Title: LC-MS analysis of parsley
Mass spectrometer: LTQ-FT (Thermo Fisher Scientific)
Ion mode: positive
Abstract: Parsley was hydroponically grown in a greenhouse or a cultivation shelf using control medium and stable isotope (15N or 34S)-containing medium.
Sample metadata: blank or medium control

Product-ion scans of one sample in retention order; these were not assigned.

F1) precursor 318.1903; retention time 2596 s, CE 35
m=136.8893 h=326
m=199.0011 h=641
m=241.0843 h=250
m=254.9183 h=652
m=259.1671 h=259
m=262.2747 h=260
m=273.0519 h=827
m=283.0761 h=441
m=299.9681 h=547
m=301.0598 h=999

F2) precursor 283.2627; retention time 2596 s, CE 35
m=95.0125 h=157
m=96.9656 h=73
m=108.9931 h=101
m=121.0225 h=124
m=134.9592 h=193
m=137.0931 h=105
m=149.0275 h=106
m=213.1551 h=76
m=247.2715 h=507
m=265.2111 h=999

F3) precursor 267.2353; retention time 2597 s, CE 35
m=123.1045 h=148
m=149.0080 h=187
m=209.0734 h=366
m=211.0603 h=187
m=221.2119 h=132
m=231.2042 h=120
m=235.0458 h=384
m=249.1187 h=999
m=250.2650 h=138
m=252.2534 h=132

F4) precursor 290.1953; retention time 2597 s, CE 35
m=169.0649 h=76
m=184.9930 h=30
m=225.9660 h=25
m=226.8882 h=364
m=244.1384 h=34
m=244.9786 h=58
m=249.0885 h=21
m=255.2728 h=44
m=273.1442 h=999
m=280.9732 h=16

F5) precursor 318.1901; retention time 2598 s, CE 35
m=177.1649 h=310
m=220.9953 h=314
m=246.0035 h=253
m=255.0602 h=603
m=272.9763 h=645
m=276.3369 h=259
m=277.0120 h=457
m=286.8236 h=253
m=299.9713 h=912
m=300.8077 h=999

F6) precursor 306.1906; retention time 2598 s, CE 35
m=115.1035 h=131
m=143.0071 h=160
m=225.0666 h=181
m=243.1803 h=539
m=260.0855 h=362
m=260.9079 h=216
m=264.9798 h=449
m=270.8113 h=188
m=288.1480 h=999
m=288.9535 h=571

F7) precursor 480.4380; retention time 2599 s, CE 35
m=352.0892 h=284
m=373.9478 h=298
m=401.2287 h=221
m=420.6514 h=647
m=436.2637 h=337
m=453.7762 h=390
m=459.5378 h=479
m=462.1575 h=989
m=463.4617 h=999
m=470.9170 h=231

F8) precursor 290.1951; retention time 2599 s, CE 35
m=168.9935 h=84
m=172.0864 h=17
m=184.9496 h=37
m=226.1142 h=49
m=227.0025 h=251
m=243.8640 h=14
m=244.8797 h=42
m=249.1640 h=17
m=255.0542 h=21
m=272.8887 h=999

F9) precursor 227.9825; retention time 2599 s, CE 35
m=80.9008 h=19
m=82.9592 h=22
m=153.1453 h=15
m=169.0515 h=19
m=170.1491 h=25
m=186.9036 h=999
m=200.1139 h=20
m=209.1934 h=89
m=210.1526 h=182
m=211.1449 h=37

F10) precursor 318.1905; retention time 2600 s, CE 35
m=154.8044 h=213
m=177.1624 h=176
m=237.0319 h=198
m=254.9550 h=316
m=262.2177 h=167
m=264.9007 h=159
m=273.2518 h=461
m=277.0018 h=323
m=300.1806 h=823
m=300.9856 h=999

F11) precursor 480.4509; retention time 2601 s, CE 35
m=315.2145 h=495
m=358.1285 h=329
m=372.9312 h=372
m=374.0825 h=431
m=408.2952 h=368
m=434.0045 h=316
m=437.2565 h=414
m=444.6951 h=483
m=461.8814 h=999
m=463.0797 h=542

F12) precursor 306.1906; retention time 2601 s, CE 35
m=114.9592 h=180
m=125.0329 h=109
m=169.0558 h=153
m=243.1558 h=425
m=260.1199 h=151
m=261.0869 h=216
m=264.9373 h=515
m=270.8825 h=179
m=288.0645 h=434
m=288.8935 h=999

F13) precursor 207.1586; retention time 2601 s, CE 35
m=88.9949 h=216
m=100.8988 h=23
m=118.9193 h=15
m=123.0503 h=16
m=133.0669 h=412
m=145.1135 h=251
m=147.1730 h=17
m=150.9716 h=999
m=163.1992 h=13
m=188.9753 h=62

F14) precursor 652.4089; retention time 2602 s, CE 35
m=352.9468 h=46
m=441.2887 h=36
m=467.4373 h=90
m=485.0303 h=15
m=529.1775 h=22
m=547.3145 h=33
m=591.2564 h=34
m=616.6349 h=23
m=631.0485 h=14
m=635.3041 h=999

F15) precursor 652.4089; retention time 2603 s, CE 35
m=221.1200 h=18
m=223.2545 h=19
m=264.9193 h=26
m=283.1384 h=19
m=308.9185 h=30
m=397.2729 h=38
m=529.3113 h=16
m=605.9052 h=16
m=616.8878 h=27
m=635.2740 h=999

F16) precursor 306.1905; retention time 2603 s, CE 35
m=124.8966 h=96
m=224.8835 h=98
m=243.1133 h=322
m=243.9019 h=113
m=247.0178 h=140
m=261.1740 h=112
m=264.8521 h=234
m=270.2990 h=165
m=288.0592 h=509
m=288.8695 h=999

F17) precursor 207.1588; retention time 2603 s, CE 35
m=88.9531 h=212
m=107.0964 h=21
m=118.9305 h=23
m=133.0440 h=511
m=137.0556 h=18
m=145.0409 h=324
m=151.0725 h=999
m=161.0688 h=19
m=165.9442 h=27
m=189.1681 h=64

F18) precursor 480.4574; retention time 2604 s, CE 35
m=276.0492 h=235
m=279.2378 h=203
m=295.1082 h=195
m=404.0330 h=319
m=434.9752 h=299
m=439.0609 h=488
m=444.0746 h=365
m=456.3847 h=376
m=462.1224 h=999
m=463.1408 h=745

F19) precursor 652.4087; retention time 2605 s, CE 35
m=220.7796 h=13
m=265.0323 h=20
m=440.9703 h=24
m=529.0182 h=18
m=591.2112 h=60
m=598.9905 h=15
m=617.2466 h=18
m=624.6113 h=14
m=635.2325 h=999
m=637.5547 h=13

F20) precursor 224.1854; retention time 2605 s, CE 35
m=164.9831 h=12
m=174.1847 h=13
m=178.0437 h=34
m=180.0994 h=15
m=182.8779 h=654
m=206.1550 h=79
m=207.0903 h=999
m=208.0253 h=96
m=210.0869 h=14

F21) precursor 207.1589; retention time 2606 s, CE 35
m=88.9876 h=252
m=100.8671 h=15
m=106.9613 h=22
m=118.9991 h=14
m=122.9911 h=18
m=133.0340 h=486
m=144.9672 h=318
m=150.9803 h=999
m=165.8755 h=32
m=189.0714 h=107

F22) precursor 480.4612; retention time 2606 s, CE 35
m=293.2265 h=185
m=347.1847 h=223
m=407.0927 h=154
m=433.6690 h=205
m=435.0615 h=520
m=436.6619 h=379
m=439.3242 h=300
m=444.2738 h=437
m=462.3187 h=999
m=463.1516 h=277

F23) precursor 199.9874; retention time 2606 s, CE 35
m=82.9760 h=28
m=96.9517 h=31
m=98.1089 h=32
m=111.1170 h=37
m=111.9063 h=21
m=122.0392 h=26
m=158.9154 h=999
m=181.0486 h=35
m=181.9979 h=45
m=183.0462 h=26

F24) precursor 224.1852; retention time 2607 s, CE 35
m=120.9937 h=16
m=123.8890 h=15
m=153.9500 h=17
m=165.0802 h=24
m=177.8751 h=19
m=179.0933 h=27
m=182.9518 h=726
m=200.9195 h=44
m=207.0718 h=999
m=208.0617 h=85

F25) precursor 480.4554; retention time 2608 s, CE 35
m=376.4468 h=577
m=378.6502 h=364
m=416.0595 h=365
m=417.4082 h=420
m=436.9257 h=454
m=439.0096 h=736
m=443.9946 h=492
m=462.6966 h=999
m=463.5598 h=585
m=467.2671 h=799

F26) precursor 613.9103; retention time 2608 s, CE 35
m=269.1089 h=383
m=301.1501 h=350
m=340.1362 h=314
m=356.9344 h=694
m=398.4324 h=794
m=505.1466 h=739
m=568.1281 h=785
m=590.3311 h=316
m=593.7831 h=501
m=596.1414 h=999

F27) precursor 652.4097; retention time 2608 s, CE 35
m=220.9191 h=14
m=309.0674 h=23
m=413.1142 h=16
m=441.8867 h=17
m=592.3242 h=35
m=617.1379 h=15
m=629.3180 h=24
m=635.4713 h=30
m=636.2270 h=999
m=639.5246 h=71

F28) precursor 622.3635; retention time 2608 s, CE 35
m=221.1763 h=40
m=454.1399 h=34
m=525.8747 h=42
m=538.9238 h=77
m=543.5380 h=66
m=559.1802 h=33
m=570.4249 h=34
m=586.9391 h=136
m=604.1696 h=82
m=605.2539 h=999

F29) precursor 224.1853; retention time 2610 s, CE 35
m=174.1148 h=13
m=178.0070 h=25
m=180.0072 h=14
m=182.9058 h=639
m=192.9306 h=15
m=207.0148 h=999
m=208.0802 h=87

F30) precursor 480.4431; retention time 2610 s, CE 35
m=265.1504 h=165
m=385.2669 h=254
m=388.1876 h=121
m=392.0168 h=380
m=417.6993 h=135
m=444.8588 h=201
m=446.4222 h=177
m=461.7686 h=999
m=463.4320 h=208
m=471.4195 h=179

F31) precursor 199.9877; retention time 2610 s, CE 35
m=83.1047 h=18
m=84.0114 h=15
m=93.0388 h=14
m=97.0237 h=15
m=107.9045 h=18
m=111.1105 h=42
m=158.9180 h=999
m=181.0774 h=18
m=182.1547 h=47
m=183.1162 h=29

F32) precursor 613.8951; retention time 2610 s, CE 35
m=314.7765 h=904
m=344.3379 h=999
m=444.0436 h=569
m=510.3102 h=448
m=516.3799 h=979
m=567.7339 h=474
m=576.3662 h=756
m=579.1870 h=700
m=595.3447 h=852
m=596.6340 h=401

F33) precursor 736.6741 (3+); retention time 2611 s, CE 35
m=493.3683 h=275
m=600.8474 h=105
m=709.3251 h=712
m=719.1047 h=999
m=719.7784 h=290
m=935.2468 h=456
m=978.6785 h=371

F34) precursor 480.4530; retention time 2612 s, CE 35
m=209.1321 h=249
m=264.1122 h=198
m=369.9651 h=200
m=395.2056 h=356
m=418.7329 h=333
m=421.8540 h=703
m=423.3605 h=188
m=433.7815 h=211
m=461.9048 h=999
m=462.9549 h=934

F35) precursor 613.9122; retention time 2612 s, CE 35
m=187.2147 h=360
m=250.2376 h=237
m=267.7881 h=449
m=355.0535 h=860
m=452.3733 h=999
m=578.0961 h=422
m=585.3593 h=206
m=597.1102 h=191

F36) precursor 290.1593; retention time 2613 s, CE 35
m=169.1816 h=132
m=174.0272 h=12
m=184.8023 h=48
m=224.7475 h=10
m=226.8056 h=393
m=244.8353 h=46
m=253.8263 h=13
m=261.9398 h=13
m=268.9091 h=12
m=273.0815 h=999

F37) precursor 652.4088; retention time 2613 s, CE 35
m=266.0996 h=42
m=548.3952 h=43
m=555.2053 h=38
m=580.8403 h=33
m=591.3356 h=56
m=592.3695 h=56
m=607.2353 h=50
m=635.3412 h=85
m=636.3946 h=999
m=639.0161 h=53

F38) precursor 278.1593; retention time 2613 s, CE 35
m=123.0346 h=175
m=204.1428 h=219
m=215.0235 h=290
m=235.1319 h=252
m=236.0454 h=263
m=236.7515 h=999
m=241.0212 h=362
m=243.2197 h=543
m=260.1704 h=894
m=260.9525 h=946

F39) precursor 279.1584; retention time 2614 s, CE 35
m=149.0382 h=387
m=166.9773 h=28
m=191.0196 h=22
m=201.0439 h=44
m=204.2437 h=92
m=204.8947 h=999
m=219.1666 h=49
m=221.0690 h=34
m=235.0804 h=50
m=261.1745 h=125

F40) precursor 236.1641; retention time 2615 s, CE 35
m=150.9500 h=98
m=166.0349 h=999
m=179.1423 h=12
m=180.1932 h=13
m=221.0652 h=37

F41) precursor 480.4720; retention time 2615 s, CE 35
m=164.9313 h=222
m=195.0606 h=842
m=235.0238 h=859
m=254.7531 h=477
m=271.2767 h=607
m=296.7484 h=360
m=380.7340 h=397
m=423.2471 h=999
m=434.9316 h=539
m=438.6977 h=434

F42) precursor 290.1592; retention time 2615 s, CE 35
m=123.1429 h=15
m=168.9952 h=80
m=184.9016 h=27
m=213.1068 h=10
m=225.9216 h=18
m=226.8914 h=274
m=244.1770 h=24
m=244.8318 h=42
m=255.0061 h=19
m=272.8874 h=999

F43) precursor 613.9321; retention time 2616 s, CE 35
m=355.3439 h=467
m=356.1881 h=999
m=358.0877 h=643
m=372.9805 h=313
m=570.8259 h=165
m=577.7761 h=393

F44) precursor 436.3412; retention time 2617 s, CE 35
m=149.0723 h=41
m=390.3592 h=55
m=391.0017 h=999
m=391.6887 h=19
m=400.1186 h=21
m=401.0718 h=27
m=417.3313 h=13
m=418.2434 h=38
m=419.1449 h=28
m=420.4476 h=16

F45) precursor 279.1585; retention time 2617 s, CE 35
m=106.9937 h=25
m=148.9724 h=370
m=167.0025 h=54
m=201.0721 h=28
m=203.0143 h=26
m=204.9442 h=999
m=232.9443 h=27
m=237.1218 h=26
m=243.1803 h=36
m=261.1599 h=170

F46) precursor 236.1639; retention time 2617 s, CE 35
m=150.9752 h=86
m=166.0463 h=999
m=180.1550 h=12
m=220.9959 h=32

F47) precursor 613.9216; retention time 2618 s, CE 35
m=296.7947 h=436
m=475.8065 h=529
m=515.3022 h=361
m=536.0146 h=215
m=568.2351 h=290
m=570.3658 h=999
m=584.5228 h=399
m=596.2388 h=290

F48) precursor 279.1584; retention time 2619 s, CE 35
m=94.9525 h=22
m=149.0430 h=267
m=166.9007 h=29
m=200.9210 h=20
m=204.8586 h=999
m=221.1429 h=34
m=223.1345 h=22
m=237.0722 h=25
m=243.1669 h=72
m=261.1492 h=85

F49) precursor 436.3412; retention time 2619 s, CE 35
m=149.1387 h=41
m=242.1373 h=11
m=251.1304 h=22
m=278.9725 h=47
m=354.8924 h=14
m=372.9650 h=28
m=390.9681 h=999
m=400.9713 h=12
m=418.3914 h=33
m=419.0953 h=12

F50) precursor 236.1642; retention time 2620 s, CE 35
m=151.0614 h=81
m=165.9621 h=999
m=180.0869 h=16
m=221.1293 h=38

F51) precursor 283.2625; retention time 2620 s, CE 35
m=94.9458 h=114
m=109.0367 h=163
m=121.1525 h=70
m=135.0830 h=123
m=149.0536 h=115
m=154.9126 h=60
m=163.1097 h=105
m=241.2338 h=135
m=247.2980 h=418
m=265.2778 h=999

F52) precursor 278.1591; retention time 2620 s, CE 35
m=165.0155 h=185
m=170.1800 h=171
m=204.0139 h=254
m=215.1411 h=612
m=232.9876 h=143
m=236.0925 h=999
m=236.9531 h=732
m=250.1002 h=160
m=260.0413 h=919
m=260.8151 h=900

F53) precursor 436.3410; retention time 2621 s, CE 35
m=175.0465 h=19
m=278.7794 h=23
m=349.2107 h=13
m=390.9450 h=999
m=391.7780 h=15
m=393.8031 h=15
m=395.0785 h=28
m=411.3082 h=18
m=417.8511 h=55
m=418.8596 h=44

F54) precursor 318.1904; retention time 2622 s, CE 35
m=240.0398 h=192
m=255.1157 h=870
m=261.3051 h=151
m=273.0301 h=567
m=276.8866 h=358
m=283.1613 h=285
m=287.0822 h=170
m=298.7980 h=165
m=300.2497 h=999
m=301.0252 h=811

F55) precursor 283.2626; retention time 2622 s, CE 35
m=94.9826 h=256
m=109.0529 h=128
m=135.0688 h=159
m=137.0548 h=83
m=149.1308 h=153
m=165.1929 h=75
m=209.1144 h=83
m=236.9838 h=74
m=247.1721 h=412
m=265.2352 h=999

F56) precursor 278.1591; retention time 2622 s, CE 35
m=204.0948 h=129
m=232.1395 h=181
m=234.0989 h=197
m=236.1404 h=515
m=237.0722 h=285
m=242.1509 h=306
m=242.9470 h=782
m=260.2491 h=999
m=261.2847 h=82
m=264.1062 h=114

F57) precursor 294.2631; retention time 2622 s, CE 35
m=234.9330 h=15
m=249.0155 h=999
m=253.2022 h=27
m=258.2299 h=19
m=259.0933 h=11
m=276.1496 h=80
m=277.0717 h=32

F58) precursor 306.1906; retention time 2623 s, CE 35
m=96.8922 h=147
m=115.0694 h=181
m=125.0491 h=154
m=232.1035 h=169
m=242.9647 h=831
m=261.2300 h=247
m=264.0400 h=168
m=271.0713 h=311
m=288.2939 h=999
m=289.0890 h=418

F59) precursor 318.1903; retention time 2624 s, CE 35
m=251.0121 h=199
m=255.0354 h=493
m=260.1380 h=236
m=272.2595 h=697
m=273.0094 h=562
m=277.1630 h=190
m=283.1648 h=536
m=287.0938 h=410
m=300.2276 h=829
m=301.0882 h=999

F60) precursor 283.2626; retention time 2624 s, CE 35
m=94.9646 h=204
m=109.0255 h=115
m=123.0021 h=104
m=135.0970 h=136
m=149.0683 h=115
m=163.0214 h=87
m=177.1192 h=107
m=241.1188 h=83
m=247.3137 h=435
m=265.2303 h=999
